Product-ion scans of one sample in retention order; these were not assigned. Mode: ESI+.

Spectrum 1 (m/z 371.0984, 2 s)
355.068,38.53
285.008,100.00
268.977,7.56
266.998,4.38
149.044,4.78
91.057,12.41

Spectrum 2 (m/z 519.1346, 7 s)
519.129,27.66
507.524,30.69
503.075,59.57
501.995,53.42
500.857,100.00
491.342,14.90
484.226,7.62
476.933,8.58
475.099,13.77
459.064,15.20
456.945,14.79
455.858,23.71
434.783,8.69
433.801,17.21
424.993,7.70
423.906,9.00
422.858,22.60
418.320,8.03
405.872,7.49
404.879,18.23
382.890,13.98
280.939,25.88

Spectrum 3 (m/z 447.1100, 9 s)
361.024,100.00
360.027,13.39
359.024,19.95
343.014,55.81
342.015,7.23
341.017,7.86
326.981,8.89
261.072,20.39
227.037,7.06
225.043,4.68
187.097,4.82
174.937,4.90
169.051,5.17
167.055,11.74
164.918,4.96
158.963,11.40
151.041,14.71
149.044,28.12
149.023,12.51
128.952,4.50
107.967,15.22
91.057,9.60

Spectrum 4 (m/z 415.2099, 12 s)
397.105,11.51
295.070,28.49
279.064,5.10
277.023,8.97
132.990,5.79
126.974,8.01
119.029,100.00

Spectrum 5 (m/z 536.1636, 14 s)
415.034,12.94
359.027,12.67
344.975,37.11
341.016,6.01
326.964,4.06
299.060,100.00
281.050,60.55
239.094,5.62
225.042,6.62
223.062,6.89
221.083,11.40
167.055,18.16
149.044,51.76

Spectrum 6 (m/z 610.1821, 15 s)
418.993,7.49
415.034,7.16
400.983,8.61
355.068,100.00
344.975,5.66
299.060,21.25
285.008,36.82
281.050,12.61
239.094,13.96
221.083,27.05
149.044,13.17

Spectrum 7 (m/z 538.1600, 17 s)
522.914,12.54
521.915,13.95
417.032,55.47
416.034,8.79
361.024,19.69
359.026,8.66
346.973,30.57
345.976,10.39
344.974,14.82
343.014,10.31
301.057,100.00
300.061,36.21
299.060,85.21
283.047,58.89
282.051,23.22
281.050,50.44
223.064,11.34
221.083,11.08
167.055,20.48
151.041,17.94
150.043,9.14
149.044,66.60

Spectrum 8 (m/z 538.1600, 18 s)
521.142,100.00
520.223,13.84
505.102,39.67
283.027,10.47
282.018,4.30
281.012,7.92

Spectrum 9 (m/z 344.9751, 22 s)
328.982,9.14
328.221,9.62
327.107,100.00
326.120,11.74
313.213,5.26
309.106,5.85
301.103,4.09
283.217,4.72
233.089,10.54

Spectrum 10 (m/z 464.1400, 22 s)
404.939,100.00
400.681,26.88
248.104,27.11
203.805,27.02
192.796,26.99
123.055,37.89
122.000,25.43

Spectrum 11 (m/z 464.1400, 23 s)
458.010,4.66
455.739,12.50
454.927,16.59
453.236,9.38
447.113,97.61
446.165,100.00
445.344,11.36
435.918,4.86
429.304,29.03
428.166,10.90
420.285,8.37
419.483,4.03
418.179,7.04
417.055,5.36
415.171,9.57
410.289,4.72
408.484,5.11
404.083,12.50
402.264,5.36
401.344,6.92
384.254,5.71
196.999,4.19

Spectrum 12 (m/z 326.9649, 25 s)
310.099,10.08
309.139,100.00
308.162,67.53
299.126,6.16
291.140,8.76
283.088,8.30
281.148,8.70
280.212,7.71
269.198,10.97
267.058,8.27
265.168,4.17
252.165,8.34
251.004,93.55
239.119,4.03
177.156,5.21
174.869,7.06
132.999,5.05

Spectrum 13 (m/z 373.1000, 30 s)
364.348,8.37
357.053,64.55
356.130,23.90
355.188,100.00
354.194,14.86
345.099,10.62
337.192,14.94
329.168,8.23
327.167,6.88
313.104,5.00
311.131,6.37
245.111,4.72
227.137,11.21
213.100,5.47
187.081,4.50

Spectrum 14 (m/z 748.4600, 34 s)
740.097,15.36
739.314,25.93
737.978,5.80
737.258,27.03
733.236,6.46
732.353,7.52
731.372,63.04
730.413,100.00
729.442,6.77
728.401,9.50
726.172,5.56
722.423,9.91
717.571,8.12
713.400,20.78
712.398,15.23
705.357,9.25
704.336,17.32
689.457,5.33
688.454,12.66
650.607,5.86
605.880,5.54
563.432,12.47

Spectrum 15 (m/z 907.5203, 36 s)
901.963,7.47
898.504,22.86
897.462,11.51
894.628,24.88
892.618,23.75
890.281,49.82
889.449,100.00
888.144,18.78
884.937,10.01
883.823,9.06
882.045,13.57
880.184,23.09
877.437,9.66
870.570,15.71
863.551,23.65
847.340,16.09
845.494,9.63
844.324,11.66
767.853,10.15
734.459,8.05
647.546,19.29
282.918,6.97

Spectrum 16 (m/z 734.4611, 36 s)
672.354,6.02
644.722,6.37
624.789,5.83
493.514,6.34
461.296,7.35
416.751,6.92
349.005,7.06
269.295,6.21
263.149,6.22
184.072,100.00
143.153,6.82
138.096,6.73
133.085,13.51
102.057,6.40

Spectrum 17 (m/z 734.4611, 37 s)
729.516,6.18
726.350,6.43
725.672,23.10
724.708,15.11
723.001,33.59
721.795,11.00
718.116,7.48
717.215,74.17
716.341,100.00
714.085,6.50
713.257,14.88
705.189,8.70
704.245,8.62
699.383,21.63
698.457,10.82
692.613,5.81
691.402,9.55
690.471,15.32
689.781,11.66
681.381,6.68
549.417,15.20
183.977,14.72

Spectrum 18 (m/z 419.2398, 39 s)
410.748,11.52
409.940,13.31
403.062,9.33
402.108,30.44
401.172,100.00
396.969,5.73
384.211,4.87
383.192,17.70
375.258,6.33
373.360,4.66
363.144,34.45
359.102,4.34
345.020,5.11
293.176,10.99
275.016,17.88
265.213,8.26
149.009,5.64
127.092,10.10

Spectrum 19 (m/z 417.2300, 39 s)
417.225,79.74
399.221,4.06
346.973,7.31
121.092,12.33
120.088,52.88
119.085,100.00

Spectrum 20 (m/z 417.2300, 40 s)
408.822,7.04
407.877,12.28
401.082,9.40
400.199,25.61
399.196,100.00
389.199,5.00
381.302,14.67
373.180,10.37
371.173,10.93
357.335,5.59
329.122,4.77
297.175,6.21
120.008,13.42
119.040,15.08

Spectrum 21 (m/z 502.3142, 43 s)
496.117,6.13
493.880,15.38
493.141,16.78
486.074,5.87
485.286,100.00
484.218,78.32
480.794,4.60
479.832,10.94
472.158,4.17
467.287,12.15
466.505,9.12
459.327,9.06
458.316,9.67
456.207,4.39
447.685,5.12
442.090,7.95
440.224,4.15
415.203,15.78
361.251,42.21
281.094,5.27

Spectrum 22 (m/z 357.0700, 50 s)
357.065,80.47
287.005,100.00
286.008,17.47
285.009,24.27
270.974,5.70
108.044,21.42
91.057,15.43

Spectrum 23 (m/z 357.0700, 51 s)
348.832,6.76
347.933,6.24
340.960,13.11
340.166,24.69
339.167,100.00
338.258,8.89
329.194,11.54
321.256,10.77
315.111,5.97
312.949,8.71
311.051,8.92
297.167,7.77
287.069,6.06
283.271,7.21
281.098,5.14
268.922,33.96
268.106,9.71
267.091,17.19
265.123,6.73
259.091,4.83
245.164,15.55
227.215,5.19

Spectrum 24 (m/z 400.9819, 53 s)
391.318,7.15
385.957,16.69
384.254,28.52
383.210,100.00
382.292,14.53
366.080,9.50
365.079,23.66
357.181,11.87
356.426,9.05
355.215,8.76
354.346,7.76
341.282,11.52
339.113,6.95
327.002,9.79
301.200,13.87
300.108,27.42
299.170,17.75
283.254,8.50
255.145,8.11
245.164,7.45
213.090,14.67
201.110,9.36

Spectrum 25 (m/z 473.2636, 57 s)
464.695,18.96
463.651,10.61
457.087,4.78
456.184,28.25
455.164,100.00
451.466,10.49
442.145,5.76
437.281,10.98
431.131,18.80
429.134,31.35
417.254,19.13
416.365,9.58
415.320,8.46
413.072,16.17
398.270,4.83
397.417,5.11
386.419,6.58
385.228,5.81
357.097,5.96
341.157,5.07
333.410,4.84
207.206,4.45

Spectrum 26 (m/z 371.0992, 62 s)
355.068,41.77
299.061,5.51
285.008,100.00
268.978,8.25
268.263,5.90
266.999,4.33
149.045,5.79
91.057,13.17

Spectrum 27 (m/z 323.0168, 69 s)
323.017,100.00
305.026,4.58
304.022,11.53
296.026,0.51
295.023,4.03
251.032,2.60
175.002,0.86
98.984,1.25

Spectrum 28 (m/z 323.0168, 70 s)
306.045,21.28
305.181,100.00
304.356,21.95
288.064,13.32
287.206,8.21
286.349,4.19
279.316,8.00
277.240,10.15
263.075,16.47
213.102,4.03
210.969,10.38
209.034,4.69

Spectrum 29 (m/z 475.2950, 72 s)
466.104,6.70
458.144,7.64
457.124,18.42
419.782,6.21
419.167,100.00
416.177,20.75
415.161,6.59
363.125,12.72

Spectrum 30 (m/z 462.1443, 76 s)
453.088,9.86
445.093,100.00
444.114,20.26
418.210,4.06

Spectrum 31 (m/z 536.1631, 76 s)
520.915,11.33
415.034,12.27
359.027,11.89
344.975,36.67
341.016,6.18
326.964,4.15
299.060,100.00
281.050,60.35
239.094,5.12
225.042,6.73
223.063,7.29
221.083,11.23
167.055,16.22
149.044,52.39

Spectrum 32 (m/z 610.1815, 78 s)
418.994,6.21
415.034,8.70
400.983,7.31
355.068,100.00
344.975,6.20
299.060,18.52
285.008,35.84
281.050,10.02
239.094,14.59
221.083,24.76
149.044,13.26

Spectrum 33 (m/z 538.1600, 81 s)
522.913,23.73
521.915,26.90
460.948,19.17
417.033,62.84
361.025,20.08
359.024,8.91
346.973,31.79
345.975,12.29
344.974,12.02
343.013,12.27
301.058,100.00
300.061,40.45
299.060,81.69
283.047,59.03
282.050,29.61
281.050,50.05
223.064,8.96
221.084,11.30
167.055,21.33
151.041,18.60
150.043,10.25
149.044,68.95

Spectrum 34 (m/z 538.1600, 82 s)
521.914,4.73
521.110,100.00
520.307,29.00
519.458,6.48
505.095,43.41
282.970,9.95
281.981,4.59
281.043,8.77

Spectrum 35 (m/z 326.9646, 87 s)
326.961,100.00
308.061,5.37
285.008,4.52
268.978,3.29
251.045,5.47
233.035,14.99
229.100,3.35
174.992,6.33
153.069,7.00
98.984,60.03

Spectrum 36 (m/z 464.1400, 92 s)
404.937,100.00
389.944,18.05
360.191,19.49
334.128,16.17
277.992,18.80
223.844,16.48
133.008,15.98
126.999,19.31
123.055,35.03
104.987,17.15
93.000,16.81
90.964,15.11

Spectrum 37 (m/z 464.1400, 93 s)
455.905,4.62
455.065,8.44
452.917,7.48
447.951,5.18
447.130,100.00
446.236,97.75
445.387,8.22
433.303,5.21
428.941,4.64
428.261,7.39
420.173,7.74
419.215,5.61
416.035,4.60
404.202,8.26
401.248,5.51

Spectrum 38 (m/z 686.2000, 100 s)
677.133,7.42
676.216,5.02
674.370,44.07
669.483,19.40
668.348,30.76
660.376,4.21
653.514,4.42
651.470,5.91
650.322,4.44
642.443,5.51
624.353,4.14
588.414,4.51
431.052,100.00
430.080,49.15
429.068,46.88
357.135,16.05
356.081,10.51
355.106,15.69
343.104,10.17
342.046,7.26
340.956,8.23
309.266,5.21

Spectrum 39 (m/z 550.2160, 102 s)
550.222,12.99
541.248,14.90
539.160,4.34
536.500,6.41
533.177,100.00
532.179,41.50
522.081,5.56
515.289,7.00
507.173,4.21
506.238,4.52
499.431,4.56
490.324,7.23
443.085,14.25
369.106,20.09
295.092,12.32
237.140,4.13
221.078,22.89
184.053,5.78

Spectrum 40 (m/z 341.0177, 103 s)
326.027,15.21
325.049,13.28
324.141,14.21
323.077,100.00
305.217,4.78
297.102,7.21
295.138,4.47
285.127,9.97
281.127,5.03
267.270,6.09
171.132,7.37

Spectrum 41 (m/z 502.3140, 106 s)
495.025,5.11
493.027,7.70
486.239,4.10
485.282,100.00
484.219,38.99
480.074,6.21
467.234,8.83
459.170,7.93
458.246,4.46
445.188,4.95
415.170,26.61
361.258,52.00
281.169,5.09

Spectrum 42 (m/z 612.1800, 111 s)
420.991,6.46
417.030,13.32
402.980,10.94
357.065,100.00
356.068,40.36
355.068,61.08
346.976,8.09
301.056,14.42
299.060,20.70
287.006,19.82
286.008,9.56
285.008,29.69
283.049,7.67
281.051,13.81
241.089,6.99
240.095,6.73
239.094,17.46
223.080,16.17
222.084,11.19
221.083,28.27
149.044,19.15
91.057,7.39

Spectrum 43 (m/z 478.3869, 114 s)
470.274,4.58
469.450,14.58
468.673,5.20
461.990,18.03
461.108,100.00
460.130,97.71
445.113,5.62
443.208,8.22
442.298,8.83
435.175,6.10
434.298,8.79
425.521,4.77
422.280,8.62
419.173,5.06
418.238,4.13
417.451,4.00
394.257,4.13
383.340,4.71
380.054,4.88
378.183,4.14
371.184,6.53
337.058,6.40

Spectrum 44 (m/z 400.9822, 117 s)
386.041,37.21
384.109,19.71
383.208,100.00
371.273,9.52
365.218,12.48
359.242,6.09
356.368,6.21
355.167,7.84
345.059,5.34
341.081,15.55
339.146,10.78
329.120,5.75
326.256,4.79
311.229,5.54
303.194,5.21
301.168,16.08
300.206,16.69
299.211,13.45
283.355,9.90
227.135,5.97
225.087,5.19
201.162,8.99

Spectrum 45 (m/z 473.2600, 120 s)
464.476,27.54
459.248,8.89
457.114,8.14
456.259,53.91
455.208,100.00
446.065,6.69
443.120,12.81
442.138,13.77
440.250,12.77
437.070,23.85
431.166,43.92
429.246,19.13
417.215,42.46
416.252,12.93
413.047,55.18
401.222,9.59
400.041,6.71
385.223,6.93
384.446,6.78
368.904,19.60
351.199,7.31
341.284,6.73

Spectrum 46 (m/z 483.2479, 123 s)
474.850,15.28
473.808,13.95
466.220,42.70
465.107,100.00
464.476,5.26
459.243,6.35
448.028,9.21
447.162,11.27
439.274,8.23
423.262,4.80
415.256,70.12
396.248,4.35
289.351,4.97
227.130,8.47
199.232,4.42

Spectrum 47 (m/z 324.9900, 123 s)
313.001,56.52
297.008,90.85
296.025,67.11
278.812,100.00
269.128,99.87
254.962,64.02
211.127,55.48
165.088,71.62
98.984,51.01

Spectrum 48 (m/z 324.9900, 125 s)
308.072,16.52
307.165,100.00
306.219,12.83
297.118,7.36
290.236,9.20
289.261,7.61
281.094,7.64
279.154,7.70
272.231,4.17
269.215,11.39
265.128,9.44
255.192,7.89
213.177,5.65

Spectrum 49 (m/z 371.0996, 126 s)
355.068,41.63
299.059,6.49
285.008,100.00
268.977,8.68
149.044,6.92
91.057,11.90

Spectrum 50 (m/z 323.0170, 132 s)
323.017,100.00
305.026,5.22
304.022,9.68
296.025,0.59
295.022,3.69
251.032,3.02
223.040,0.52
175.001,0.58
98.984,2.07

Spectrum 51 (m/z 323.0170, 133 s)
306.022,36.13
305.262,100.00
294.926,9.11
288.103,12.95
287.204,20.98
281.198,5.00
279.141,4.73
277.068,13.38
266.932,20.68
263.130,13.31
235.090,6.29
225.129,11.73
218.171,5.08
213.183,6.41
211.153,8.98
209.219,5.33
197.084,4.21
195.079,5.68
176.165,4.70
161.019,6.54
153.181,4.27
145.163,10.72

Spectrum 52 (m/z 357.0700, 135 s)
348.904,4.39
341.035,13.87
340.020,26.66
339.102,100.00
327.012,12.52
321.303,12.85
315.194,5.11
313.146,9.20
311.265,4.15
301.262,5.26
300.307,4.07
297.165,12.09
283.187,10.44
268.974,43.02
268.049,6.22
267.042,18.49
255.202,5.58
247.110,4.09
245.215,10.55

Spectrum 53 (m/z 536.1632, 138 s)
520.916,5.26
415.035,36.99
359.027,15.17
344.975,25.10
341.016,7.07
299.060,100.00
281.050,64.45
239.094,6.18
223.063,8.89
221.083,10.35
167.055,15.25
149.044,42.92

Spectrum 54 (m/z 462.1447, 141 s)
445.102,100.00
444.147,24.19

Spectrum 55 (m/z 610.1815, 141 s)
418.993,5.65
415.034,7.28
400.982,8.76
355.068,100.00
344.976,5.32
299.061,18.62
285.008,35.69
281.050,12.65
239.094,14.56
221.083,22.72
149.044,13.09

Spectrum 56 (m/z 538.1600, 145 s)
522.914,24.41
521.918,31.57
460.948,20.40
417.033,58.30
416.035,8.85
361.025,17.33
359.026,8.26
346.973,31.67
345.972,8.52
344.976,12.21
343.014,9.33
301.057,100.00
300.061,37.43
299.060,85.45
283.047,66.46
282.050,22.91
281.050,48.56
239.093,7.68
221.083,14.21
167.055,25.90
151.041,20.12
149.044,59.91

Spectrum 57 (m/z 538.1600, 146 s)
521.147,100.00
520.271,18.46
519.502,5.91
505.100,34.86
283.031,10.99
281.006,9.08

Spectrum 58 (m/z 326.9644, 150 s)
326.961,100.00
309.066,2.86
308.061,5.01
285.008,4.06
268.979,2.93
251.046,5.59
233.035,12.37
229.100,2.77
174.992,3.87
153.069,6.66
98.984,61.23

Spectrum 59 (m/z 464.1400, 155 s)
446.005,33.33
404.935,45.96
344.680,11.26
302.812,10.90
224.198,10.47
214.786,10.64
141.057,10.28
136.037,13.19
124.057,26.06
123.055,100.00
98.894,10.35

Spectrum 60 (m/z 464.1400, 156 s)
455.200,16.85
447.095,100.00
446.142,77.98
442.280,4.98
431.204,4.59
429.195,5.25
420.143,5.61
404.157,5.44
124.046,5.03
123.070,9.55

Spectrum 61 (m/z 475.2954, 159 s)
458.263,8.25
457.181,14.26
432.123,4.24
431.172,5.41
419.182,100.00
416.203,19.14
415.187,4.79
363.185,6.57

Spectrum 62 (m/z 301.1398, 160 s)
301.141,100.00
247.959,2.79
240.232,16.67
227.027,2.59
220.084,2.68
171.924,2.97
126.085,3.00

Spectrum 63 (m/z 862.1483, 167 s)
852.982,5.98
845.147,100.00
844.481,35.57
843.629,36.30
841.896,14.71
840.961,10.77
830.988,9.08
827.182,54.49
823.403,7.10
819.234,10.14
818.286,13.32
809.241,11.36
775.035,9.69
734.519,8.21
700.332,6.08
677.577,8.15
663.534,6.81
654.770,6.64
602.511,4.80
523.067,9.90
472.207,6.06
344.120,5.39

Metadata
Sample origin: Homo sapiens
Instrument: LTQ Orbitrap Velos
Preparation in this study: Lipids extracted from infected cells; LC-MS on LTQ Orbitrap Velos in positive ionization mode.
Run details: treatment: icSARS-CoV delta ORF6 mutant infection; strain: 2B4; dose: MOI 5; method: lipidomics, positive ionization, LTQ Orbitrap Velos; material: cells; time: 60 h post-infection
Dataset: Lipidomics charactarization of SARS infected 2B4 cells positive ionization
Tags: proteomics
Accession: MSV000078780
